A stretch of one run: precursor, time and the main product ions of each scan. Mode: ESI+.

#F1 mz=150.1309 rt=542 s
high (40-100%): m/z 109.079 134.070 150.130
mid (10-40%): m/z 90.977 91.050 95.050 105.048 108.080 110.069 110.087 122.072 132.082 135.067

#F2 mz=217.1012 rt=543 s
high (40-100%): m/z 80.948 82.948 90.976
mid (10-40%): m/z 148.010 174.111 177.121 178.092

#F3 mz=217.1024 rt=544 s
high (40-100%): m/z 80.948 90.978
mid (10-40%): m/z 90.964 131.085 149.072 150.069 176.931 178.112 190.095

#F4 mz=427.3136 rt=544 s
high (40-100%): m/z 90.977
mid (10-40%): m/z 132.986 133.068 135.003 137.056 158.963 164.913 165.089 169.034 177.093 190.906 195.095 195.966 198.915 216.136 216.921 221.046 221.116 236.098 239.087 258.006 258.885 273.011 284.297 335.186 336.342 339.222 353.154 358.230 359.211 375.276 425.137 425.288 425.352
low (0-10%): m/z 200.064 383.243

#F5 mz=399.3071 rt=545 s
high (40-100%): m/z 399.309
mid (10-40%): m/z 184.886
low (0-10%): m/z 101.074 107.965 128.952 152.006 167.072 182.901 193.020 202.037 203.047 206.894 254.197 255.111 262.877 263.806 265.124 266.044 266.909 271.036 271.117 284.812 296.196 297.260 311.291 313.159 325.156 352.802 353.807 385.338 396.985 397.197 397.286 397.353

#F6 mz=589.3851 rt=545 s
high (40-100%): m/z 587.549
mid (10-40%): m/z 589.382
low (0-10%): m/z 195.971 235.961 587.421 587.461

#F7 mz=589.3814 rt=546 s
high (40-100%): m/z 587.551
mid (10-40%): m/z 589.390
low (0-10%): m/z 87.045 158.969 233.175 253.932 295.893 368.942 454.986 519.248 587.454

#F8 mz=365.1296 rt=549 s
high (40-100%): m/z 365.134
mid (10-40%): m/z 90.975 158.963 171.037 184.888 233.023
low (0-10%): m/z 108.978 149.063 182.098 182.964 186.107 195.972 202.017 204.117 226.953 243.101 249.182 326.879 363.179 363.247 363.293 363.322

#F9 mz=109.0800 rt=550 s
high (40-100%): m/z 109.077
mid (10-40%): m/z 108.081
low (0-10%): m/z 108.056 109.052

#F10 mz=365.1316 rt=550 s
high (40-100%): m/z 90.977 158.964 226.951 252.878
mid (10-40%): m/z 92.057 101.072 123.041 139.047 151.012 159.972 162.998 184.886 198.979 212.048 216.917 216.986 222.070 226.922 231.006 295.899 305.155 305.189 319.177 320.837 345.156 363.179 363.218 363.248

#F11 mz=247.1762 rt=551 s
high (40-100%): m/z 124.088
mid (10-40%): m/z 206.139
low (0-10%): m/z 107.068 107.965 125.082 132.048 147.081 148.089 163.101 177.068 179.982 189.112 191.078 206.103 219.132

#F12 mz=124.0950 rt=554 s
high (40-100%): m/z 83.060 107.062
mid (10-40%): m/z 84.055

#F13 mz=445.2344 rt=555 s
high (40-100%): m/z 443.331
low (0-10%): m/z 90.978 100.110 104.009 147.177 170.067 172.010 179.066 184.882 191.007 216.927 237.109 263.954 265.807 278.936 282.114 291.072 293.171 302.110 315.019 319.027 331.950 333.115 341.187 343.765 399.222 399.284 399.930 400.203 420.823 425.335 441.694 442.411 443.218 443.266 443.386

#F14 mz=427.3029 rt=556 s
high (40-100%): m/z 427.300
mid (10-40%): m/z 90.974 226.948
low (0-10%): m/z 87.975 97.066 107.046 109.066 123.078 132.989 167.076 179.105 184.889 195.060 208.983 209.187 223.110 233.021 244.847 256.967 260.083 271.152 294.140 301.005 312.820 313.948 344.162 355.345 357.138 359.025 363.140 367.227 383.227 385.340 387.352 425.214 425.284

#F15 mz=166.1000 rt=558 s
high (40-100%): m/z 124.087 166.097
mid (10-40%): m/z 148.087
low (0-10%): m/z 79.890 84.043 84.064 107.061 125.087 149.056 150.067

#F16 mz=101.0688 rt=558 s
high (40-100%): m/z 101.071
mid (10-40%): m/z 83.086
low (0-10%): m/z 83.070

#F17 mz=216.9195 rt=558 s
high (40-100%): m/z 80.948 160.118
mid (10-40%): m/z 90.977 94.064 109.098 134.098 150.936 174.094 176.079 176.101 216.920

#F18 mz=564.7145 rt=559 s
high (40-100%): m/z 90.978 226.950 282.280 310.316 561.324 562.338 564.715
mid (10-40%): m/z 81.034 95.043 95.085 106.974 140.059 156.094 158.957 169.031 177.106 191.014 236.243 264.261 268.304 273.215 297.898 299.310 309.323 310.288 320.867 327.338 341.162 352.802 352.916 431.866 505.065 515.328 530.533 561.407 562.860

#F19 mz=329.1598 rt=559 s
high (40-100%): m/z 329.158
mid (10-40%): m/z 90.976 134.999 207.129
low (0-10%): m/z 98.030 115.077 123.047 124.086 158.965 159.969 165.113 182.057 188.117 189.104 190.902 191.028 191.068 203.053 227.977 243.140 248.248 248.863 251.159 254.138 255.066 262.075 263.095 269.093 283.144 284.154 299.115 300.067 327.147

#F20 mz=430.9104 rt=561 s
high (40-100%): m/z 226.951
mid (10-40%): m/z 90.978 184.889 428.307 429.281 429.315
low (0-10%): m/z 84.052 107.970 140.113 141.985 152.969 158.935 158.970 168.037 191.019 203.073 240.952 252.881 253.928 260.956 263.957 264.058 277.983 294.941 305.953 308.235 315.872 317.962 320.995 347.777 362.927 363.852 388.860 391.175 428.245 429.176

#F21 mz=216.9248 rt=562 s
high (40-100%): m/z 80.948 90.976
mid (10-40%): m/z 87.977 95.060 133.092 158.968 170.967 175.099 176.084 200.111

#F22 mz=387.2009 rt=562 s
high (40-100%): m/z 387.197
mid (10-40%): m/z 90.976 168.043 184.889 218.926 385.260
low (0-10%): m/z 80.953 87.978 116.077 123.041 137.059 148.011 169.033 169.084 170.032 181.051 181.090 193.065 195.973 203.074 203.149 216.926 217.942 232.041 252.876 253.988 271.958 291.922 302.972 313.162 317.215 318.995 322.974 327.134 348.884 385.209

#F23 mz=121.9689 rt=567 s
high (40-100%): m/z 121.967 122.097
low (0-10%): m/z 122.051 122.075

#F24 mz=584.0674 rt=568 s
high (40-100%): m/z 582.372 584.066
mid (10-40%): m/z 124.084 144.108 147.018 148.117 157.126 182.895 184.891 206.136 235.966 236.176 241.030 247.218 250.955 258.888 263.951 264.182 283.260 284.268 285.294 311.302 313.802 315.961 323.149 331.942 352.147 352.894 447.999 468.988 507.914 521.197 536.277 553.879 581.271 582.240

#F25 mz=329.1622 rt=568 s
high (40-100%): m/z 90.977 329.158
mid (10-40%): m/z 148.012 149.060 165.110 168.041 197.078 207.124 208.133 241.010 282.282 310.311
low (0-10%): m/z 90.962 124.088 126.077 148.089 158.960 183.064 195.105 198.956 201.129 208.113 211.045 213.009 225.105 241.061 242.028 269.980 271.030 272.974 280.183 282.999 294.100 307.002 310.123 327.247

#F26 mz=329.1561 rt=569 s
high (40-100%): m/z 90.976 207.131
mid (10-40%): m/z 105.002 109.067 124.090 138.067 147.011 148.091 149.056 155.059 158.967 162.014 184.982 185.986 190.899 199.067 203.054 221.155 239.049 242.846 263.958 267.081 284.167 286.981 287.120 289.180 312.174 327.146 327.190 327.239
low (0-10%): m/z 181.087 213.982 256.120 270.128

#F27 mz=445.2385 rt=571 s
high (40-100%): m/z 443.335 445.240
mid (10-40%): m/z 399.228
low (0-10%): m/z 82.943 90.980 101.070 125.988 137.060 169.091 181.087 195.973 213.986 216.922 226.952 233.024 247.200 255.124 264.932 286.129 287.137 291.207 293.170 295.011 309.200 311.141 315.059 331.947 341.198 345.203 358.218 380.976 383.236 399.134 404.174 404.974 443.224

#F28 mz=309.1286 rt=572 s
high (40-100%): m/z 309.129
mid (10-40%): m/z 169.036 307.121 307.165
low (0-10%): m/z 105.004 133.078 153.083 168.040 172.962 179.070 193.087 195.977 197.075 208.067 213.975 226.951 249.153 263.970 269.129 276.115 307.001 307.247

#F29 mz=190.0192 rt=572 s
high (40-100%): m/z 87.977 104.008
mid (10-40%): m/z 122.021 147.014
low (0-10%): m/z 104.046 105.011 107.060 111.090 121.971 131.021 145.071 147.057 147.093 149.084 150.063 160.104 171.094 173.013 173.082 173.108 175.090 175.111

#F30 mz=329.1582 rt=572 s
high (40-100%): m/z 329.157
mid (10-40%): m/z 90.978 124.089 158.963
low (0-10%): m/z 87.977 110.065 111.121 123.022 125.053 148.010 149.059 149.134 157.954 159.963 162.997 163.094 165.115 169.041 183.062 184.882 190.899 191.016 193.063 195.970 198.083 202.081 207.125 240.072 255.059 255.120 263.080 283.131 286.168 287.140 314.203 327.144

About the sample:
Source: Homo sapiens
MS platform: impact
Preparation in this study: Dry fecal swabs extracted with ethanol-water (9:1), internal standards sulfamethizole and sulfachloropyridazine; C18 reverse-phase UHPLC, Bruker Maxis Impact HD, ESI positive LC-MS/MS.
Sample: method: C18 reverse phase, ESI positive, Maxis Impact HD; material: feces; extract: ethanol-water (9:1); clinical group: healthy; time: day 18
Title: Malawi Legume Study
MassIVE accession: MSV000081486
